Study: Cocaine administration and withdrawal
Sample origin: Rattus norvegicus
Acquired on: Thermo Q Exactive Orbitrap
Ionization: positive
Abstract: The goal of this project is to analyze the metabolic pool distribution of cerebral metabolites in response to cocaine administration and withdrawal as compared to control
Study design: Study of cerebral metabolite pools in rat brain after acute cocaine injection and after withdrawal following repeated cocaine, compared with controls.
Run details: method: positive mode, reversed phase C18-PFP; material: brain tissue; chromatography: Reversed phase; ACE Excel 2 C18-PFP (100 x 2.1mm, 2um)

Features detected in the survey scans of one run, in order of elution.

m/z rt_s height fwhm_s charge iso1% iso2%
923.4 175 3.5e4 2 - - -
914.8 175 2.9e4 8 - - -
816.3 176 8.8e4 4 - - -
713.1 176 8.8e4 3 - - -
602.3 176 6.4e4 3 - - -
703.9 176 6.3e4 4 - - -
686.6 176 6.0e4 6 - - -
863.8 176 5.9e4 5 - - -
890.5 176 5.7e4 4 - - -
616.8 176 5.5e4 6 - - -
893.1 176 5.3e4 5 - - -
233.1 176 5.0e4 3 - - -
832.0 176 4.9e4 5 - - -
840.1 176 4.9e4 6 - - -
938.7 176 4.9e4 4 1 58 -
836.9 176 4.3e4 2 - - -
933.1 176 4.3e4 4 - - -
652.7 176 4.2e4 6 - - -
934.7 176 3.9e4 4 - - -
711.7 176 3.5e4 7 - - -
786.2 176 3.5e4 4 - - -
623.2 176 3.3e4 11 - - -
853.4 176 3.0e4 4 - - -
839.2 176 2.9e4 4 - - -
861.6 176 2.9e4 4 - - -
159.2 176 2.7e4 16 - - -
588.2 176 9.6e4 4 - - -
892.5 176 6.9e4 5 - - -
657.2 176 6.9e4 4 1 50 -
715.6 176 6.4e4 5 1 40 -
663.4 176 6.0e4 4 - - -
437.4 176 5.9e4 2 - - -
610.5 176 5.7e4 3 - - -
814.9 176 5.3e4 6 - - -
968.6 176 5.3e4 2 - - -
909.5 176 5.1e4 2 - - -
721.8 176 4.9e4 4 - - -
627.8 176 4.7e4 4 - - -
664.2 176 4.5e4 3 - - -
415.3 176 4.2e4 2 - - -
824.9 176 4.2e4 4 - - -
942.0 176 4.1e4 2 1 87 -
650.7 176 4.0e4 3 - - -
469.1 176 3.9e4 4 - - -
671.5 176 3.8e4 6 - - -
994.4 176 3.8e4 4 - - -
836.1 176 3.6e4 2 - - -
575.9 176 3.3e4 3 - - -
604.5 176 3.3e4 2 - - -
694.2 176 2.8e4 5 - - -
651.4 177 9.9e4 6 - - -
653.6 177 9.3e4 2 - - -
615.0 177 8.1e4 4 - - -
641.0 177 8.0e4 3 - - -
917.8 177 7.7e4 6 - - -
875.0 177 7.1e4 4 - - -
706.6 177 6.8e4 3 - - -
615.8 177 5.8e4 4 - - -
624.2 177 5.1e4 2 - - -
776.4 177 4.8e4 5 - - -
846.6 177 4.6e4 5 1 75 -
678.3 177 4.5e4 8 - - -
759.2 177 3.6e4 2 - - -
607.9 177 3.5e4 7 - - -
908.1 177 3.5e4 6 - - -
854.4 177 2.7e4 3 - - -
263.2 177 2.7e4 2 - - -
918.3 177 1.1e5 4 - - -
601.4 177 9.8e4 2 - - -
814.2 177 9.0e4 6 - - -
644.9 177 6.4e4 3 - - -
605.3 177 6.1e4 3 - - -
695.5 177 5.5e4 2 1 60 -
806.3 177 5.5e4 3 - - -
649.5 177 4.7e4 2 - - -
887.8 177 4.6e4 3 - - -
832.6 177 4.1e4 4 - - -
626.8 177 4.0e4 4 - - -
902.7 177 3.7e4 8 - - -
956.1 177 3.4e4 3 - - -
886.5 177 3.4e4 7 - - -
538.7 177 3.4e4 3 - - -
580.7 177 3.3e4 5 - - -
787.1 177 3.1e4 3 - - -
712.8 177 3.0e4 6 - - -
949.5 177 2.8e4 4 - - -
632.7 177 9.1e4 3 - - -
813.8 177 7.5e4 4 - - -
722.9 177 6.9e4 3 - - -
689.0 177 5.9e4 7 - - -
757.1 177 4.5e4 2 1 52 -
930.8 177 3.4e4 2 - - -
886.0 177 3.0e4 4 - - -
869.0 177 2.8e4 3 - - -
549.3 177 2.7e4 3 - - -
843.1 178 4.6e4 6 - - -
867.6 178 2.8e4 3 - - -
619.6 178 2.7e4 5 - - -
722.1 178 7.1e4 3 - - -
695.9 178 6.9e4 2 - - -
